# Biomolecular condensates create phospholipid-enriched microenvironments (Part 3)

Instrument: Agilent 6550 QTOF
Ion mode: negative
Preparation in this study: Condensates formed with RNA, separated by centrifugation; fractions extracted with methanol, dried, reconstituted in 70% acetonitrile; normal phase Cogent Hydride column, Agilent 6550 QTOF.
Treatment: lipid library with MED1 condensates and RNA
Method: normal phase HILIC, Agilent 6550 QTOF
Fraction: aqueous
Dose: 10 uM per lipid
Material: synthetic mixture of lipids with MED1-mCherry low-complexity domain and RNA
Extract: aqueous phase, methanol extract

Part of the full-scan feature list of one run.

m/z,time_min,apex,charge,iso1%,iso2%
218.078,8.78,3.3e5,1,9,-
340.045,8.78,9.6e4,1,20,-
322.034,8.78,7.9e4,-,-,-
224.060,8.80,9.8e4,-,-,-
718.396,8.80,5.5e4,1,38,-
680.450,8.81,1.8e5,1,35,9
59.014,8.85,1.9e6,-,-,-
132.031,8.86,6.3e5,1,6,-
239.129,8.88,6.5e4,1,18,-
203.067,8.89,1.4e5,-,-,-
356.993,8.96,3.2e5,1,13,9
352.997,8.98,8.4e5,1,13,56
131.035,8.98,7.1e4,-,-,-
229.046,9.01,5.8e4,-,-,-
229.071,9.01,5.7e4,-,-,-
145.048,9.04,8.8e4,-,-,-
252.915,9.06,2.2e5,-,-,-
347.004,9.13,1.6e6,1,15,38
172.998,9.13,2.3e5,2,15,-
350.997,9.13,9.8e4,-,-,-
173.997,9.13,9.6e4,2,17,-
695.013,9.13,7.8e4,1,34,81
368.991,9.13,5.7e4,-,-,-
315.041,9.16,4.8e5,1,13,-
343.995,9.16,2.2e5,1,18,-
335.048,9.18,5.4e5,-,-,-
340.001,9.18,1.8e5,1,26,16
223.134,9.19,3.0e5,-,-,-
155.002,9.19,2.8e5,-,-,-
373.010,9.19,5.6e4,1,24,-
172.958,9.21,2.1e5,-,-,-
336.898,9.21,1.1e5,1,22,17
234.922,9.21,9.3e4,-,-,-
319.115,9.23,6.2e5,1,13,3
243.088,9.23,6.0e5,1,13,2
292.892,9.23,2.7e5,-,-,-
310.902,9.23,2.1e5,1,20,16
194.906,9.23,1.7e5,-,-,-
185.082,9.23,8.1e4,-,-,-
370.868,9.23,5.7e4,1,29,22
350.914,9.23,5.5e4,1,26,-
405.158,9.23,5.4e4,1,26,-
293.891,9.23,5.4e4,-,-,-
252.015,9.23,5.1e4,-,-,-
232.925,9.24,7.1e5,-,-,-
309.171,9.24,4.8e5,1,19,6
293.176,9.24,1.8e5,1,18,-
246.940,9.24,1.3e5,-,-,-
116.928,9.24,1.2e5,-,-,-
170.082,9.24,1.1e5,-,-,-
157.062,9.24,1.1e5,-,-,-
241.144,9.24,1.1e5,1,16,-
233.925,9.24,1.1e5,-,-,-
323.187,9.24,8.2e4,1,22,-
336.049,9.24,7.7e4,-,-,-
277.181,9.24,5.4e4,1,23,-
162.077,9.26,2.1e5,-,-,-
330.094,9.26,1.4e5,1,17,-
115.921,9.26,1.3e5,-,-,-
100.934,9.26,5.4e4,-,-,-
229.072,9.28,1.1e5,-,-,-
130.945,9.28,8.2e4,-,-,-
351.998,9.32,6.9e4,-,-,-
289.115,9.34,7.6e4,-,-,-
327.080,9.34,7.5e4,-,-,-
403.067,9.38,7.3e5,1,14,-
383.076,9.38,2.2e5,1,18,-
305.101,9.39,2.4e7,1,19,3
273.073,9.39,2.7e5,1,11,-
611.205,9.41,4.9e5,1,26,6
405.025,9.41,3.9e5,1,25,8
568.325,9.41,2.6e5,1,31,-
633.186,9.41,8.6e4,-,-,-
365.064,9.41,4.9e4,-,-,-
191.020,9.42,2.5e5,-,-,-
814.410,9.42,1.2e5,1,40,-
261.074,9.54,7.6e6,1,11,2
359.040,9.54,2.3e5,1,15,-
339.049,9.56,7.1e4,-,-,-
360.999,9.57,6.2e4,-,-,-
389.051,9.64,2.7e5,1,14,-
145.039,9.64,1.7e5,-,-,-
343.999,9.64,5.5e4,-,-,-
292.088,9.66,1.3e6,-,-,-
391.010,9.66,8.2e4,1,24,-
605.156,9.66,7.2e4,-,-,-
310.902,9.66,7.2e4,-,-,-
313.064,9.66,5.2e4,-,-,-
292.892,9.67,9.9e4,-,-,-
194.906,9.67,9.9e4,-,-,-
203.067,9.72,6.1e4,-,-,-
604.177,9.74,7.8e4,-,-,-
388.066,9.77,2.8e5,-,-,-
390.026,9.79,1.5e5,-,-,-
603.187,9.79,1.3e5,-,-,-
290.101,9.80,1.9e7,-,-,-
581.206,9.80,3.6e5,1,24,-
246.109,9.80,6.8e4,-,-,-
368.076,9.82,1.1e5,-,-,-
215.068,9.86,1.5e6,1,9,1
314.994,9.87,6.3e4,-,-,-
634.126,9.87,5.4e4,-,-,-
635.114,9.89,5.7e4,-,-,-
343.021,9.90,1.0e5,-,-,-
390.067,9.92,4.9e4,-,-,-
344.005,9.94,1.3e5,1,16,-
307.080,9.95,3.1e6,1,11,2
157.098,9.95,9.7e4,-,-,-
201.088,9.95,8.3e4,-,-,-
385.055,9.95,6.7e4,-,-,-
405.070,9.97,1.9e5,1,14,-
233.078,9.97,1.4e5,-,-,-
176.942,9.99,1.4e5,-,-,-
194.906,10.00,1.1e5,-,-,-
292.892,10.02,1.1e5,-,-,-
310.902,10.02,7.6e4,1,25,-
335.047,10.04,1.5e5,-,-,-
315.041,10.05,1.7e5,1,15,-
313.064,10.12,5.3e4,-,-,-
389.051,10.14,3.6e5,1,14,19
351.050,10.14,1.8e5,1,19,-
369.060,10.14,1.5e5,1,18,-
391.009,10.15,2.3e5,1,23,-
554.346,10.15,5.2e4,-,-,-
392.705,10.17,6.0e4,-,-,-
238.892,10.23,1.3e5,-,-,-
605.145,10.30,8.5e5,1,34,21
313.054,10.30,5.0e5,1,25,19
919.206,10.30,1.2e5,1,59,48
156.023,10.30,6.0e4,-,-,-
115.921,10.40,5.4e4,-,-,-
329.030,10.52,2.6e5,1,13,-
913.213,10.57,6.8e5,1,34,11
621.121,10.57,4.2e5,1,22,-
951.159,10.57,1.4e5,1,37,-
164.012,10.57,1.2e5,-,-,-
972.260,10.63,1.1e5,1,39,-
291.087,10.65,2.5e7,-,-,-
680.169,10.65,5.1e4,-,-,-
292.088,10.75,8.4e6,1,17,2
605.156,10.75,2.9e5,1,24,-
247.094,10.76,1.8e5,-,-,-
145.039,10.81,6.1e5,-,-,-
123.044,10.81,1.3e5,-,-,-
145.540,10.81,8.0e4,-,-,-
329.030,10.93,1.9e5,-,-,-
233.078,10.95,4.9e5,1,10,-
215.068,10.95,4.3e5,-,-,-
176.949,11.00,6.0e4,-,-,-
122.970,11.01,2.2e6,-,-,-
123.969,11.01,1.1e5,-,-,-
124.967,11.01,6.7e4,-,-,-
320.881,11.03,7.5e4,-,-,-
98.972,11.05,1.5e5,-,-,-
180.941,11.06,2.2e5,-,-,-
240.908,11.08,8.4e4,-,-,-
178.945,11.08,6.4e4,-,-,-
100.968,11.13,7.7e4,-,-,-
286.911,11.16,8.6e4,-,-,-
238.912,11.16,5.3e4,-,-,-
282.919,11.19,5.8e4,-,-,-
284.915,11.21,1.8e5,-,-,-
342.886,11.26,5.6e4,-,-,-
144.976,11.39,9.5e4,-,-,-
204.942,11.46,8.6e4,-,-,-
415.063,11.48,6.9e4,-,-,-
142.979,11.51,6.5e4,-,-,-
203.946,11.54,4.9e4,-,-,-
201.949,11.62,6.7e4,-,-,-
202.946,11.64,2.9e5,-,-,-
292.156,11.64,1.9e5,-,-,-
248.973,11.69,2.0e5,-,-,-
389.050,11.71,7.4e4,-,-,-
216.962,11.71,6.4e4,-,-,-
428.169,11.76,5.1e5,1,20,-
952.329,11.76,1.1e5,1,43,-
329.616,11.77,6.8e4,-,-,-
660.238,11.77,5.5e4,-,-,-
283.264,11.79,5.4e4,-,-,-
289.274,11.92,4.8e4,-,-,-
255.233,11.94,6.0e4,-,-,-
292.156,11.99,2.1e5,-,-,-
175.073,12.05,3.1e5,-,-,-
157.062,12.05,1.0e5,-,-,-
391.009,12.27,1.3e5,-,-,-
289.276,12.65,5.4e4,-,-,-
289.283,13.01,5.4e4,-,-,-
289.282,13.23,5.5e4,-,-,-
289.273,13.59,5.7e4,-,-,-
289.283,13.84,5.7e4,-,-,-
292.156,13.91,2.4e5,-,-,-
369.060,13.91,1.4e5,-,-,-
289.276,13.91,5.6e4,-,-,-
351.050,13.96,1.6e5,-,-,-
473.034,14.09,6.4e4,-,-,-
292.156,14.22,2.5e5,-,-,-
389.050,14.49,8.9e4,-,-,-
316.117,14.80,8.5e4,-,-,-
289.279,14.87,5.9e4,-,-,-
289.280,15.08,5.9e4,-,-,-
315.042,15.68,3.2e5,1,12,-
194.906,16.04,8.2e4,-,-,-
605.155,16.19,5.2e4,-,-,-
380.906,16.45,5.8e4,-,-,-
336.899,16.60,7.0e4,-,-,-
350.914,16.64,5.5e4,-,-,-
258.921,16.67,5.0e4,-,-,-
262.068,16.82,6.2e4,-,-,-
305.100,16.92,6.8e6,1,11,-
290.100,17.00,2.1e5,-,-,-
307.104,17.00,1.4e5,-,-,-
319.115,17.10,1.8e5,1,14,-
343.995,17.15,3.5e6,1,12,2
342.000,17.17,2.0e5,1,13,-
171.067,17.18,2.4e5,1,9,-
483.136,17.25,9.7e4,1,30,14
208.935,17.25,5.9e4,-,-,-
117.019,17.28,2.1e5,1,6,-
61.988,17.32,7.3e4,-,-,-
239.129,17.83,6.5e4,-,-,-
357.029,17.98,1.0e5,-,-,-
387.026,18.03,2.3e5,1,13,-
335.047,18.03,1.7e5,-,-,-
469.029,18.04,8.2e4,-,-,-
223.020,18.06,6.1e5,1,7,2
305.023,18.06,4.9e5,1,11,-
141.017,18.08,6.8e6,-,-,-
143.022,18.08,5.7e4,-,-,-
142.020,18.12,2.8e5,-,-,-
439.032,18.12,5.6e4,-,-,-
176.984,18.39,4.9e4,-,-,-
169.017,18.89,1.0e5,-,-,-
117.019,18.95,2.4e5,1,5,-
154.949,18.95,9.8e4,-,-,-
186.974,18.99,4.2e5,-,-,-
61.988,18.99,6.4e4,-,-,-
103.004,18.99,5.1e4,-,-,-
76.970,18.99,4.9e4,-,-,-
172.958,19.00,5.4e5,-,-,-
208.935,19.00,6.7e4,-,-,-
174.956,19.00,5.4e4,-,-,-
155.002,19.02,3.7e5,1,9,5
483.136,19.02,1.2e5,1,31,14
200.989,19.02,9.8e4,1,13,-
173.958,19.02,5.6e4,-,-,-
232.979,19.02,5.3e4,-,-,-
108.996,19.04,2.1e5,-,-,-
187.974,19.05,4.8e4,-,-,-
171.067,19.12,2.8e5,-,-,-
94.981,19.12,2.4e5,-,-,-
327.081,19.12,7.9e4,-,-,-
319.115,19.20,2.4e5,1,13,-
315.042,19.23,4.0e5,1,12,-
405.159,19.25,5.0e4,-,-,-
313.065,19.27,3.0e5,-,-,-
194.906,19.45,6.8e4,-,-,-
145.039,19.48,3.1e5,-,-,-
123.044,19.58,5.6e4,-,-,-
262.068,19.66,5.9e4,-,-,-
247.094,20.28,6.9e4,-,-,-
291.086,20.36,2.1e7,-,-,-
292.087,20.51,3.1e6,-,-,-
293.089,20.66,5.2e5,1,10,-
342.000,21.77,9.4e4,-,-,-
343.996,21.91,1.5e6,1,13,-
292.892,22.69,1.1e5,-,-,-
257.925,22.76,6.1e4,-,-,-
335.902,22.77,9.8e4,-,-,-
259.921,22.77,4.9e4,-,-,-
486.878,22.84,5.6e4,-,-,-
588.854,22.86,9.8e4,-,-,-
272.937,22.87,1.7e5,-,-,-
310.902,22.87,8.3e4,-,-,-
441.873,22.87,5.0e4,-,-,-
380.906,22.91,4.3e5,1,27,19
336.899,22.91,3.9e5,1,24,-
364.930,22.91,9.6e4,1,27,19
393.925,22.91,8.5e4,-,-,-
439.876,22.91,6.9e4,-,-,-
276.932,22.91,5.9e4,-,-,-
232.925,22.92,2.6e5,-,-,-
484.880,22.92,2.5e5,1,37,-
258.922,22.92,2.4e5,-,-,-
379.909,22.92,2.0e5,-,-,-
440.873,22.94,1.5e5,-,-,-
349.918,22.94,1.0e5,-,-,-
498.895,22.94,5.8e4,1,41,31
544.847,22.94,5.1e4,1,41,-
292.946,22.94,5.1e4,-,-,-
350.914,22.96,4.2e5,1,25,17
394.921,22.96,1.8e5,-,-,-
246.940,22.96,1.2e5,-,-,-
587.856,22.96,7.8e4,-,-,-
483.883,22.97,1.6e5,-,-,-
338.897,23.00,6.5e4,-,-,-
302.929,23.02,7.7e4,-,-,-
395.921,23.05,5.1e4,-,-,-
340.000,23.07,6.4e4,1,26,-
316.944,23.07,5.5e4,-,-,-
505.060,23.34,5.4e4,-,-,-
487.050,23.37,7.4e4,-,-,-
307.104,23.52,3.8e5,-,-,-
290.100,23.60,2.7e5,-,-,-
305.100,23.63,1.7e7,-,-,-
273.073,23.70,1.5e5,-,-,-
306.103,23.72,2.2e6,-,-,-
611.205,23.86,9.4e4,1,26,-
293.089,24.53,2.6e5,-,-,-
291.085,24.54,1.3e7,-,-,-
292.087,24.61,1.4e6,-,-,-
138.988,24.99,6.6e4,-,-,-
153.004,25.17,7.2e4,-,-,-
141.017,25.54,5.7e5,1,5,-
156.991,25.87,9.4e5,1,5,7
329.039,25.88,1.9e5,1,13,10
343.054,25.88,1.2e5,-,-,-
366.995,25.88,5.6e4,1,15,17
237.059,25.92,5.2e4,-,-,-
